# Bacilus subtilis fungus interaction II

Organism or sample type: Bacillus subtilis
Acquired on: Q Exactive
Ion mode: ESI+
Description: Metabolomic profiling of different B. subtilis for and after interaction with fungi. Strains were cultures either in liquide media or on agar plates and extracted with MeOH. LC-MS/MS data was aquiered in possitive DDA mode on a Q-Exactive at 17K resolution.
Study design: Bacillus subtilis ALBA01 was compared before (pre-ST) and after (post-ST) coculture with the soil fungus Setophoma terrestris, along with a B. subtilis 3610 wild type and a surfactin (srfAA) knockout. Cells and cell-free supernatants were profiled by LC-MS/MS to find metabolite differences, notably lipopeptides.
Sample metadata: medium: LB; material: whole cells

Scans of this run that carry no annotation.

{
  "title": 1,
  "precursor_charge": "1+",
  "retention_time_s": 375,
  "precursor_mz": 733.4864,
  "productMz": [733.4864, 673.4657, 621.3634, 603.3525, 561.3412, 548.4350, 491.2260, 449.2143, 449.1614, 431.2043, 345.7319, 337.0901, 305.1722, 297.0970, 279.0862, 261.0779, 251.0915, 233.0815, 219.1710, 217.0856, 207.1021, 189.0901, 187.0757, 164.1901, 140.8348, 102.0834, 85.9299],
  "rel_int": [1000, 380, 89, 12, 244, 14, 14, 109, 12, 20, 11, 23, 16, 47, 59, 13, 19, 42, 12, 13, 16, 16, 15, 11, 14, 11, 11]
}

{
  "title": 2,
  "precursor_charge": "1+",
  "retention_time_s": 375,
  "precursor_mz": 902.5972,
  "productMz": [902.5981, 842.7308, 842.5761, 782.5495, 730.4506, 670.4308, 614.3680, 507.7699, 406.1871, 388.1764, 370.1654, 360.1807, 344.1879, 342.1715, 324.1599, 314.1745, 298.1789, 296.1638, 286.1790, 278.1528, 268.1699, 213.0914, 200.0340, 125.8575],
  "rel_int": [1000, 28, 196, 87, 84, 95, 33, 24, 113, 120, 131, 94, 32, 251, 133, 206, 39, 247, 32, 39, 39, 25, 24, 20]
}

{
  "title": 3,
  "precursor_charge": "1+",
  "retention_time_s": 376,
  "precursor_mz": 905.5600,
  "productMz": [905.5619, 860.4638, 845.5373, 614.8916, 548.7988, 480.4279, 349.1295, 331.1190, 321.1337, 321.0921, 313.1080, 303.1217, 285.1123, 267.1008, 257.1176, 255.8595, 239.1075, 183.1856, 96.0578, 83.9553],
  "rel_int": [1000, 56, 81, 56, 51, 52, 366, 235, 93, 47, 72, 305, 243, 87, 101, 47, 65, 40, 39, 39]
}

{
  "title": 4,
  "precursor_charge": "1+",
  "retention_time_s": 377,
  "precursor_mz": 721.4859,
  "productMz": [721.4868, 661.4663, 609.3668, 549.3395, 437.2206, 341.1601, 295.1554, 285.0970, 267.0862, 257.1031, 249.1485, 249.0756, 239.0920, 223.0965, 221.0814, 205.0874, 203.0707, 195.1023, 193.0861, 179.0707, 177.0911, 175.0754, 161.0599, 147.0808, 133.0644, 131.0859, 78.9339],
  "rel_int": [1000, 103, 41, 61, 14, 27, 12, 195, 389, 14, 17, 245, 110, 45, 242, 13, 97, 47, 115, 12, 27, 63, 19, 18, 25, 14, 10]
}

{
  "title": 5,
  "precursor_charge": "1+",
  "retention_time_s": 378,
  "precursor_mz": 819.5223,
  "productMz": [819.5220, 759.5038, 699.4802, 647.3702, 587.3560, 475.2344, 445.2544, 379.1750, 323.1129, 305.1017, 295.1176, 287.0913, 281.1019, 277.1067, 263.0909, 261.1127, 259.0965, 249.1120, 243.1021, 241.0862, 235.0968, 231.1020, 217.0861, 215.1074, 213.0914, 203.1073, 199.0743, 185.0965],
  "rel_int": [1000, 127, 21, 74, 46, 34, 53, 20, 293, 334, 39, 203, 63, 196, 23, 46, 452, 52, 49, 154, 20, 163, 21, 36, 172, 18, 31, 62]
}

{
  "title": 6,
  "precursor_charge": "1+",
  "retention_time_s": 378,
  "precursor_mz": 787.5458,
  "productMz": [787.5452, 727.5236, 705.5416, 615.3954, 582.6837, 517.9681, 481.8769, 364.0916, 361.2162, 351.2318, 323.1624, 306.2058, 306.1337, 305.1489, 277.1555, 259.1444, 243.9459, 193.1333],
  "rel_int": [1000, 473, 33, 40, 31, 26, 25, 26, 36, 42, 39, 24, 33, 111, 139, 29, 26, 102]
}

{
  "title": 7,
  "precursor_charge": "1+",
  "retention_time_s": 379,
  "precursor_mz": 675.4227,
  "productMz": [675.4245, 634.3506, 585.5330, 536.3232, 534.2451, 448.4923, 419.3916, 191.8940, 91.9251],
  "rel_int": [1000, 141, 67, 60, 61, 62, 64, 59, 65]
}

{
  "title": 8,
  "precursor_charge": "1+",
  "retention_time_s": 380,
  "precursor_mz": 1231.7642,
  "productMz": [1231.7615, 1198.7748, 1171.9370, 1157.6874, 1156.6835, 994.6082, 993.5917, 937.5597, 748.4936, 733.4255, 703.4161, 650.2399, 643.2645, 631.3975, 580.4636, 467.1523, 427.2450, 420.3576, 413.2303, 380.7230, 369.2039, 301.1776, 219.1747, 203.1436],
  "rel_int": [236, 425, 40, 404, 141, 130, 45, 51, 44, 47, 72, 39, 37, 77, 37, 37, 59, 35, 184, 46, 260, 188, 1000, 193]
}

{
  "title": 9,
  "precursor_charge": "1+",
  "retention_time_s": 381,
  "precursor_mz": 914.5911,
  "productMz": [914.5952, 854.5729, 795.1183, 794.5446, 682.4433, 537.3990, 418.1862, 400.1757, 391.2840, 382.1665, 372.1807, 354.1703, 344.1865, 343.7428, 336.1603, 326.1748, 310.1806, 309.1475, 308.1644, 298.1813, 293.1726, 289.0988, 280.1687, 222.1149, 218.7556, 199.0747, 184.1482, 151.9613],
  "rel_int": [1000, 99, 29, 41, 37, 28, 96, 56, 35, 47, 95, 176, 43, 29, 134, 171, 33, 39, 282, 38, 295, 26, 50, 28, 27, 30, 27, 25]
}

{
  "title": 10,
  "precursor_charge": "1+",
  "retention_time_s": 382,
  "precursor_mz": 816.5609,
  "productMz": [816.5606, 756.5392, 704.4421, 700.4776, 644.4158, 617.4130, 510.0494, 391.2827, 380.1729, 366.2024, 362.1619, 338.1622, 320.1484, 316.1545, 307.1883, 302.1407, 298.1454, 293.1721, 292.1554, 290.1758, 288.1590, 274.1440, 272.1657, 270.1483, 210.0869, 151.0731, 137.0576, 122.0915],
  "rel_int": [1000, 124, 12, 14, 54, 16, 12, 157, 16, 44, 56, 39, 110, 60, 17, 12, 13, 397, 16, 14, 22, 20, 13, 32, 23, 20, 19, 11]
}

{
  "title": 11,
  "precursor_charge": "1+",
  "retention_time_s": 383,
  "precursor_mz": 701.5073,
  "productMz": [701.5084, 605.1237, 598.7637, 589.3826, 488.2982, 487.3198, 477.2571, 460.3031, 459.3206, 459.2581, 444.3078, 438.8325, 431.2519, 376.1718, 375.1894, 358.8772, 348.1801, 320.1821, 320.1115, 319.1278, 302.1728, 293.2886, 120.9659, 119.0916, 107.0765, 106.0733, 105.0701, 91.9263],
  "rel_int": [1000, 7, 6, 66, 21, 39, 8, 10, 109, 9, 7, 6, 36, 39, 102, 5, 8, 28, 13, 8, 22, 6, 7, 5, 5, 13, 26, 6]
}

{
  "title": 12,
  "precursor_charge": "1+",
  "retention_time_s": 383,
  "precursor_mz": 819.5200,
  "productMz": [819.5226, 759.5063, 508.8604, 449.7213, 379.1745, 323.1123, 305.1020, 287.0914, 281.1026, 277.1071, 269.0805, 261.1128, 259.0964, 249.1121, 245.0806, 243.1026, 241.0862, 239.0911, 231.1030, 221.0822, 217.0860, 213.0912, 185.0965],
  "rel_int": [1000, 195, 47, 50, 79, 548, 331, 456, 81, 189, 41, 60, 578, 44, 323, 60, 195, 61, 157, 142, 135, 233, 48]
}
